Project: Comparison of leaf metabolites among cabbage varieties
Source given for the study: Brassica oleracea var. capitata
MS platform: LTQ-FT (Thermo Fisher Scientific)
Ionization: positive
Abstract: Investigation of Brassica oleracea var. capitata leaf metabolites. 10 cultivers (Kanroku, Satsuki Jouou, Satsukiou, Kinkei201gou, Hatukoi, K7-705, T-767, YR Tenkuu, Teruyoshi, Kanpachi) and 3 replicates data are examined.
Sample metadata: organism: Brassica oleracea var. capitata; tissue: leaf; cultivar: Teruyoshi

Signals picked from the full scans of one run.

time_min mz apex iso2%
35.26 1104.704 1.5e4 -
35.26 611.276 6.7e3 -
35.30 315.093 2.0e4 -
35.30 379.043 1.3e4 -
35.36 391.284 8.8e3 -
35.40 818.412 2.1e4 -
35.40 241.074 1.1e4 -
35.43 612.289 1.2e4 -
35.43 810.452 9.5e3 -
35.43 726.345 9.1e3 -
35.46 607.264 2.6e4 -
35.46 625.275 2.2e4 -
35.46 540.939 1.3e4 -
35.46 223.527 1.2e4 -
35.50 308.000 1.8e4 -
35.50 315.092 1.7e4 -
35.50 610.305 1.2e4 -
35.50 728.366 1.1e4 -
35.53 309.997 1.8e4 -
35.53 249.206 1.8e4 -
35.53 609.235 8.9e3 -
35.53 381.025 6.7e3 -
35.57 818.914 2.1e4 -
35.57 811.902 1.5e4 -
35.57 239.212 7.7e3 -
35.60 726.376 9.6e3 -
35.63 693.448 1.7e4 -
35.67 1118.764 1.1e4 -
35.67 1120.651 6.7e3 -
35.70 1133.741 1.1e4 -
35.70 1118.537 6.2e3 -
35.73 381.035 3.9e4 -
35.73 541.615 1.3e4 -
35.73 546.277 7.8e3 -
35.73 551.331 7.7e3 -
35.73 237.187 5.1e3 -
35.77 382.029 2.7e4 -
35.77 1101.761 9.9e3 -
35.80 308.000 2.3e4 -
35.80 727.328 1.0e4 -
